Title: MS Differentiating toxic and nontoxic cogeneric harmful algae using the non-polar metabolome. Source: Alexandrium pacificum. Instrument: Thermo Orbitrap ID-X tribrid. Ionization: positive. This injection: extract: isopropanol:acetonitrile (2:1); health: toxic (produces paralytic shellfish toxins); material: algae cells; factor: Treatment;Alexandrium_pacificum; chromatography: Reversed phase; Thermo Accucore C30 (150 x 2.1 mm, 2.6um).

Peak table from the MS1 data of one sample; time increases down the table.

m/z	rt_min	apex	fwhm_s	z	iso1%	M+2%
975.720	6.89	5.1e5	6	-	-	-
1022.754	6.90	4.6e6	3	1	72	18
820.646	6.90	4.0e6	3	1	56	17
985.769	6.90	3.5e6	6	-	-	-
876.729	6.90	2.4e6	4	1	69	15
908.734	6.90	2.3e6	16	1	64	-
1749.303	6.90	1.6e6	3	1	109	87
1003.816	6.90	1.3e6	6	-	-	-
952.796	6.90	1.1e6	5	1	69	-
961.769	6.90	9.2e5	6	-	-	-
920.792	6.90	9.2e5	3	-	-	-
855.669	6.90	8.2e5	4	-	-	-
1146.818	6.90	7.7e5	3	-	-	-
860.725	6.90	7.1e5	3	-	-	-
966.812	6.90	7.0e5	4	1	45	-
946.807	6.90	7.0e5	3	-	-	-
890.745	6.90	6.4e5	4	-	-	-
864.729	6.90	6.0e5	5	-	-	-
914.781	6.90	5.4e5	6	-	-	-
807.691	6.90	5.2e5	6	-	-	-
837.601	6.91	2.8e6	4	1	55	-
808.645	6.91	1.9e6	5	1	50	-
902.745	6.91	1.9e6	4	1	66	-
1016.828	6.91	1.1e6	6	1	72	-
928.739	6.91	9.3e5	4	1	63	-
826.714	6.91	8.9e5	3	1	65	64
900.765	6.91	7.3e5	3	-	-	-
963.708	6.91	6.2e5	6	-	-	-
872.734	6.91	5.3e5	6	-	-	-
478.389	6.92	3.4e6	18	-	-	-
492.405	6.92	1.8e6	32	-	-	-
770.630	6.92	6.1e5	3	1	75	-
834.718	6.93	2.0e6	2	1	59	18
1002.812	6.93	1.8e6	6	-	-	-
890.687	6.93	1.6e6	3	1	42	20
937.689	6.93	1.6e6	2	1	85	20
960.765	6.93	1.2e6	6	-	-	-
906.776	6.93	6.7e5	5	1	78	-
279.159	6.93	6.7e5	13	-	-	-
915.648	6.94	1.9e6	4	1	71	22
1178.917	6.94	1.5e6	3	1	77	39
871.574	6.94	1.4e6	4	1	53	-
891.647	6.94	1.4e6	2	-	-	-
835.642	6.94	6.9e5	3	-	-	-
1011.784	6.94	6.6e5	9	-	-	-
1050.785	6.94	5.3e5	3	-	-	-
744.593	6.95	4.5e6	3	1	52	13
980.770	6.95	3.3e6	7	1	69	26
994.786	6.95	2.3e6	4	1	56	-
886.749	6.95	8.6e5	6	-	-	-
1116.880	6.95	7.3e5	3	1	62	-
931.700	6.95	5.8e5	10	1	49	-
1028.828	6.95	4.8e5	18	-	-	-
780.629	6.95	4.8e5	6	1	61	-
898.692	6.95	4.0e6	4	1	70	20
900.729	6.95	3.8e6	7	1	62	-
926.745	6.95	3.1e6	7	1	61	-
982.749	6.95	2.1e6	5	1	67	-
810.719	6.95	1.5e6	3	1	75	-
914.724	6.95	1.4e6	4	-	-	-
860.734	6.95	1.4e6	5	1	62	-
972.707	6.95	1.1e6	3	1	74	-
837.658	6.95	9.5e5	7	1	78	-
1002.775	6.95	7.6e5	7	1	65	-
1052.828	6.95	6.1e5	8	1	72	-
1382.929	6.95	5.0e5	4	1	92	-
727.566	6.95	4.8e5	3	-	-	-
906.688	6.95	4.8e5	7	-	-	-
872.677	6.96	3.6e6	4	1	60	-
1044.802	6.96	3.3e6	4	1	86	40
965.663	6.96	2.9e6	4	1	81	38
794.687	6.96	9.4e5	4	1	46	-
856.682	6.96	7.7e5	3	1	61	-
880.682	6.96	7.0e5	3	1	72	-
987.719	6.96	6.6e5	3	-	-	-
796.645	6.96	5.7e5	5	-	-	-
1879.382	6.96	5.4e5	3	1	164	-
1855.379	6.96	5.2e5	7	1	117	-
1008.765	6.96	5.0e5	8	-	-	-
1829.362	6.96	5.0e5	3	1	141	74
1020.802	6.97	4.6e6	7	-	-	-
1054.297	6.97	4.3e6	3	1	99	72
941.663	6.97	3.5e6	7	1	60	-
964.739	6.97	2.9e6	4	1	67	-
988.739	6.97	2.6e6	4	1	75	-
946.771	6.97	1.6e6	5	1	51	-
1022.808	6.97	1.3e6	3	1	37	-
631.564	6.97	7.6e5	4	1	56	-
768.672	6.97	6.8e5	4	1	49	-
738.604	6.97	5.0e5	4	-	-	-
948.786	6.98	1.2e6	4	-	-	-
746.630	6.98	8.1e5	4	1	61	-
890.724	6.98	7.1e5	3	1	57	-
880.739	6.98	4.7e5	9	-	-	-
839.616	6.99	3.9e6	3	1	64	17
822.661	6.99	3.6e6	3	1	54	17
862.691	6.99	3.0e6	3	1	67	-
810.661	6.99	2.7e6	4	1	43	16
910.749	6.99	1.7e6	2	-	-	-
1081.308	6.99	1.3e6	3	1	67	53
652.624	6.99	8.6e5	3	-	-	-
1753.334	6.99	5.7e5	3	1	167	71
331.284	6.99	4.9e5	5	-	-	-
952.760	7.00	2.0e6	13	1	84	-
1218.948	7.00	9.8e5	3	1	85	36
1016.849	7.00	7.3e5	6	1	80	-
962.781	7.00	6.2e5	4	1	71	-
865.631	7.00	5.5e5	2	-	-	-
868.703	7.00	4.8e5	2	-	-	-
832.703	7.01	4.5e6	7	1	49	-
910.750	7.01	2.7e6	7	1	76	-
892.703	7.01	2.0e6	3	1	67	-
1068.820	7.01	1.6e6	4	1	71	-
902.781	7.01	1.1e6	7	1	65	-
740.619	7.01	1.1e6	4	1	46	-
734.630	7.01	1.0e6	4	-	-	-
889.689	7.01	8.7e5	5	-	-	-
813.658	7.01	7.9e5	3	-	-	-
992.791	7.01	7.9e5	5	1	100	-
852.729	7.01	7.8e5	6	1	47	-
1042.805	7.01	7.1e5	4	-	-	-
1573.967	7.01	7.0e5	3	1	91	-
986.781	7.01	6.8e5	6	-	-	-
915.705	7.01	6.3e5	3	1	48	-
854.687	7.01	5.4e5	2	-	-	-
712.588	7.02	4.0e6	4	1	52	14
808.703	7.02	3.5e6	5	1	46	-
904.760	7.02	1.6e6	4	1	56	-
846.661	7.02	1.5e6	5	1	49	-
878.781	7.02	1.4e6	4	1	65	-
916.797	7.02	6.9e5	5	1	62	-
893.800	7.02	6.8e5	4	-	-	-
892.797	7.02	6.5e5	4	-	-	-
877.732	7.02	6.0e5	6	-	-	-
768.650	7.02	5.1e5	6	-	-	-
863.616	7.02	4.8e5	3	-	-	-
1021.805	7.03	3.6e6	7	-	-	-
695.561	7.03	1.4e6	3	1	50	-
915.748	7.03	6.0e5	3	-	-	-
884.734	7.04	3.8e6	14	1	75	-
996.801	7.04	3.5e6	4	1	86	33
954.776	7.04	2.4e6	4	1	77	-
784.645	7.04	2.1e6	6	1	54	16
940.739	7.04	2.1e6	3	-	-	-
917.663	7.04	1.9e6	4	1	68	24
928.739	7.04	1.5e6	4	1	61	-
833.685	7.04	1.2e6	4	-	-	-
940.721	7.04	1.1e6	3	1	33	-
942.755	7.04	8.9e5	4	1	79	-
1077.758	7.04	4.7e5	2	-	-	-
990.754	7.05	3.8e6	4	1	82	36
1070.817	7.05	1.7e6	4	1	100	-
832.682	7.05	1.4e6	3	-	-	-
876.729	7.05	1.0e6	6	-	-	-
972.792	7.05	1.0e6	4	-	-	-
1831.381	7.05	9.7e5	3	1	112	-
928.797	7.05	9.4e5	6	-	-	-
1158.818	7.05	8.1e5	3	1	72	-
952.797	7.05	6.9e5	6	1	82	-
1881.397	7.05	6.7e5	3	1	102	106
1907.410	7.05	6.3e5	2	-	-	-
858.719	7.06	3.9e6	13	-	-	-
1056.802	7.06	3.3e6	3	1	90	31
898.692	7.06	3.1e6	4	-	-	-
991.679	7.06	1.4e6	3	1	82	-
1014.754	7.06	1.1e6	3	-	-	-
173.449	7.06	9.7e5	10	-	-	-
1019.789	7.06	9.1e5	3	-	-	-
711.734	7.06	7.4e5	4	1	69	-
1004.828	7.06	7.0e5	5	1	63	-
1857.391	7.06	6.4e5	3	-	-	-
1347.968	7.06	6.3e5	3	1	70	-
1932.416	7.06	6.1e5	3	-	-	-
980.791	7.06	4.9e5	4	1	94	-
882.697	7.06	4.4e6	3	1	47	12
934.750	7.06	4.1e6	7	1	83	24
1098.818	7.06	3.3e6	4	1	71	21
742.635	7.06	2.8e6	4	1	73	13
697.718	7.06	1.9e6	3	1	68	-
988.796	7.06	1.7e6	5	1	57	-
772.645	7.06	1.2e6	3	1	53	-
954.812	7.06	9.8e5	11	1	82	-
1606.153	7.06	6.7e5	3	1	118	-
953.779	7.06	5.8e5	3	-	-	-
942.812	7.06	5.7e5	12	-	-	-
961.769	7.06	5.5e5	10	-	-	-
979.816	7.06	5.5e5	4	-	-	-
788.656	7.06	5.0e5	12	-	-	-
789.659	7.06	4.7e5	4	-	-	-
920.770	7.07	3.7e6	7	1	70	-
1224.865	7.07	2.7e6	3	1	87	35
1056.820	7.07	2.7e6	3	1	68	-
865.690	7.07	1.2e6	3	-	-	-
479.392	7.07	1.1e6	34	-	-	-
888.762	7.07	9.1e5	8	-	-	-
932.762	7.07	8.9e5	4	-	-	-
1030.806	7.07	8.3e5	4	1	74	-
918.718	7.07	7.6e5	8	1	83	-
814.671	7.07	6.6e5	4	-	-	-
1805.365	7.07	5.4e5	6	1	136	-
1018.843	7.07	5.0e5	5	-	-	-
1417.122	7.07	4.9e5	3	1	127	-
1054.843	7.07	4.8e5	7	1	54	-
1082.836	7.08	4.1e6	8	-	-	-
849.680	7.08	2.8e6	5	-	-	-
1050.785	7.08	2.1e6	4	1	80	37
841.632	7.08	1.9e6	3	1	59	18
810.719	7.08	1.6e6	3	1	68	-
938.781	7.08	1.4e6	5	-	-	-
810.697	7.08	1.3e6	4	1	42	-
986.771	7.08	1.2e6	6	1	43	-
815.674	7.08	7.2e5	6	1	43	-
1130.808	7.08	6.5e5	3	1	71	-
716.619	7.09	1.9e6	3	1	44	-
1155.327	7.10	9.0e5	3	-	-	-
760.645	7.11	3.4e6	3	1	46	9
916.739	7.11	2.6e6	4	1	68	-
893.663	7.11	2.5e6	4	1	59	-
1156.327	7.11	1.1e6	4	1	87	46
1011.784	7.11	9.9e5	3	-	-	-
863.674	7.11	8.9e5	3	1	60	-
830.724	7.11	7.5e5	3	1	55	-
960.765	7.11	7.4e5	7	-	-	-
990.798	7.11	7.3e5	2	1	68	-
944.734	7.11	5.1e5	3	-	-	-
1859.410	7.12	1.7e6	4	1	126	86
1810.399	7.12	1.6e6	3	1	64	-
696.614	7.12	9.5e5	3	1	42	-
840.687	7.12	8.5e5	8	-	-	-
1010.781	7.12	8.2e5	4	-	-	-
794.666	7.12	6.8e5	3	1	67	-
932.792	7.12	6.5e5	7	-	-	-
909.716	7.12	6.5e5	3	1	61	-
810.637	7.12	5.6e5	3	-	-	-
862.713	7.12	5.3e5	3	-	-	-
929.800	7.12	5.3e5	12	-	-	-
818.687	7.12	4.8e5	3	-	-	-
950.723	7.13	3.2e6	4	1	70	-
904.760	7.13	3.1e6	4	1	68	-
642.603	7.13	2.1e6	3	1	45	-
994.786	7.13	1.6e6	3	1	66	-
1341.079	7.13	9.7e5	4	1	74	48
647.559	7.13	6.1e5	3	-	-	-
565.603	7.13	5.7e5	3	-	-	-
962.838	7.13	5.6e5	4	1	65	-
974.839	7.13	5.3e5	7	-	-	-
959.653	7.13	5.3e5	5	1	88	-
930.719	7.13	5.0e5	3	-	-	-
948.823	7.13	5.0e5	4	-	-	-
1866.375	7.13	4.9e5	2	-	-	-
1016.770	7.14	4.3e6	3	-	-	-
886.750	7.14	4.1e6	9	-	-	-
993.694	7.14	4.0e6	4	1	75	25
878.745	7.14	3.4e6	4	1	49	29
859.722	7.14	2.4e6	13	-	-	-
854.745	7.14	1.6e6	3	1	58	-
1909.428	7.14	1.4e6	3	1	167	92
1000.739	7.14	1.3e6	4	1	45	-
1044.802	7.14	1.1e6	3	1	57	-
956.828	7.14	9.3e5	6	1	86	-
933.737	7.14	7.0e5	3	-	-	-
1006.843	7.14	7.0e5	5	-	-	-
914.781	7.14	5.5e5	4	-	-	-
1009.668	7.14	4.9e5	3	-	-	-
948.786	7.15	2.9e6	4	1	62	16
1033.884	7.15	8.5e5	3	-	-	-
754.692	7.15	8.3e5	3	1	51	-
1831.381	7.15	6.9e5	3	1	99	-
890.704	7.15	6.8e5	4	-	-	-
1023.805	7.15	6.7e5	3	-	-	-
1959.442	7.15	6.3e5	3	1	163	77
1493.153	7.15	5.8e5	3	1	119	-
1096.852	7.16	3.6e6	4	1	69	-
1083.839	7.16	2.5e6	8	-	-	-
834.719	7.16	1.8e6	8	1	74	-
1070.836	7.16	1.4e6	4	1	98	-
1519.169	7.16	1.3e6	4	1	97	50
748.645	7.16	1.2e6	4	1	67	-
1807.381	7.16	1.1e6	4	1	106	85
942.776	7.16	1.0e6	3	1	43	-
934.750	7.16	9.0e5	2	-	-	-
1032.880	7.16	7.7e5	6	-	-	-
1756.355	7.16	7.5e5	2	1	102	74
1858.401	7.16	7.4e5	4	-	-	-
1705.332	7.16	7.1e5	3	1	121	76
1080.823	7.16	6.9e5	6	1	101	-
1113.877	7.16	6.2e5	3	1	84	-
1781.365	7.16	6.1e5	10	1	138	83
871.758	7.16	4.9e5	4	-	-	-
786.661	7.17	4.3e6	5	1	52	18
798.661	7.17	3.3e6	4	1	48	-
824.677	7.17	2.7e6	4	1	66	15
936.766	7.17	2.7e6	7	1	76	-
684.614	7.17	1.9e6	4	-	-	-
685.617	7.17	1.4e6	4	-	-	-
1018.864	7.17	1.3e6	6	1	75	22
977.742	7.17	1.1e6	4	-	-	-
918.755	7.17	1.1e6	4	-	-	-
836.734	7.17	1.1e6	4	-	-	-
1729.334	7.17	7.7e5	3	1	89	-
892.760	7.17	7.2e5	4	1	56	-
962.781	7.17	7.1e5	7	1	73	-
841.690	7.17	6.9e5	12	1	68	-
824.713	7.17	6.8e5	11	-	-	-
1007.847	7.17	5.8e5	3	-	-	-
933.716	7.17	5.2e5	7	1	61	-
904.796	7.17	4.8e5	11	-	-	-
848.677	7.18	4.1e6	3	-	-	-
928.760	7.18	3.5e6	7	1	60	-
891.647	7.18	3.3e6	4	1	73	-
718.635	7.18	3.0e6	3	1	40	-
865.632	7.18	2.9e6	4	1	53	13
867.648	7.18	2.0e6	3	1	52	-
862.747	7.18	1.2e6	4	-	-	-
920.734	7.18	1.1e6	4	1	77	-
982.750	7.18	1.0e6	3	1	58	-
891.705	7.18	1.0e6	7	-	-	-
891.727	7.18	8.5e5	3	-	-	-
850.683	7.18	7.6e5	8	1	52	-
764.656	7.18	7.2e5	6	1	44	-
902.723	7.18	6.8e5	5	1	66	-
882.755	7.18	6.6e5	3	1	77	-
857.743	7.18	6.2e5	3	-	-	-
960.735	7.18	5.8e5	4	-	-	-
746.609	7.18	1.6e6	3	1	47	-
782.666	7.18	1.1e6	3	-	-	-
942.755	7.18	1.1e6	4	-	-	-
906.776	7.18	7.0e5	10	-	-	-
1024.854	7.18	6.3e5	3	-	-	-
1457.110	7.18	6.0e5	3	-	-	-
888.765	7.19	2.6e6	3	1	45	-
863.753	7.19	1.3e6	3	-	-	-
1393.122	7.19	7.2e5	4	1	96	-
944.828	7.19	5.5e5	8	-	-	-
838.750	7.20	3.5e6	4	1	44	18
992.770	7.20	3.2e6	3	1	68	-
864.765	7.20	1.5e6	4	1	48	-
865.689	7.20	1.2e6	4	-	-	-
930.812	7.20	9.0e5	7	-	-	-
959.732	7.20	7.3e5	7	-	-	-
908.828	7.20	6.7e5	3	-	-	-
861.590	7.20	5.2e5	2	1	59	-
860.734	7.21	4.6e6	8	1	66	-
969.694	7.21	4.5e6	3	1	69	25
1419.138	7.21	2.8e6	4	1	93	44
998.817	7.21	1.7e6	4	1	73	-
1232.344	7.21	1.1e6	3	1	37	-
1229.346	7.21	1.0e6	3	1	122	81
1912.448	7.21	9.2e5	2	1	90	-
980.792	7.21	6.3e5	10	-	-	-
710.630	7.21	5.2e5	5	-	-	-
976.760	7.21	4.9e5	6	-	-	-
1042.786	7.22	3.4e6	3	1	83	40
1445.153	7.22	1.8e6	4	1	93	45
1961.459	7.22	1.2e6	2	1	135	77
1006.865	7.22	1.2e6	4	1	75	-
1002.755	7.22	8.5e5	4	1	84	-
1070.817	7.22	8.3e5	2	1	58	-
1020.801	7.22	7.4e5	3	1	71	-
790.672	7.22	5.8e5	13	1	79	-
736.645	7.22	5.3e5	6	1	45	-
361.222	7.22	5.0e5	9	-	-	-
930.767	7.22	4.8e5	4	-	-	-
922.771	7.23	3.3e6	3	1	55	17
926.723	7.23	3.1e6	4	1	76	24
912.765	7.23	2.3e6	18	1	65	-
992.849	7.23	1.8e6	3	1	71	18
866.722	7.23	1.8e6	3	1	87	-
956.784	7.23	9.3e5	5	-	-	-
917.721	7.23	8.5e5	3	1	47	-
907.779	7.23	7.1e5	10	-	-	-
843.647	7.24	3.8e6	4	1	55	16
800.716	7.24	2.4e6	4	1	51	-
894.755	7.24	1.0e6	3	-	-	-
1835.412	7.24	8.8e5	8	1	165	89
1885.427	7.24	8.4e5	5	1	131	-
587.467	7.24	5.2e5	6	-	-	-
1860.415	7.25	6.2e5	3	-	-	-
867.647	7.26	2.8e6	5	1	76	24
1709.364	7.26	1.9e6	3	1	86	50
1733.365	7.26	1.5e6	3	1	127	88
896.733	7.26	1.0e6	3	1	47	-
1683.350	7.26	8.4e5	3	1	135	68
1708.355	7.26	7.4e5	2	-	-	-
1714.319	7.26	6.9e5	2	1	70	-
1738.321	7.26	5.7e5	2	1	103	-
842.693	7.26	5.0e5	6	-	-	-
880.739	7.26	4.8e5	2	-	-	-
938.781	7.27	3.4e6	8	1	63	-
916.739	7.27	3.3e6	3	1	90	-
1534.153	7.27	3.1e6	4	1	115	64
900.708	7.27	2.3e6	14	1	68	-
1759.381	7.27	1.7e6	3	1	151	85
946.750	7.27	9.6e5	4	1	70	-
730.614	7.27	8.0e5	4	1	29	-
1764.338	7.27	7.3e5	3	1	108	-
943.736	7.27	6.8e5	5	-	-	-
931.816	7.27	5.9e5	4	-	-	-
909.637	7.27	5.6e5	4	1	86	-
882.719	7.27	5.0e5	3	-	-	-
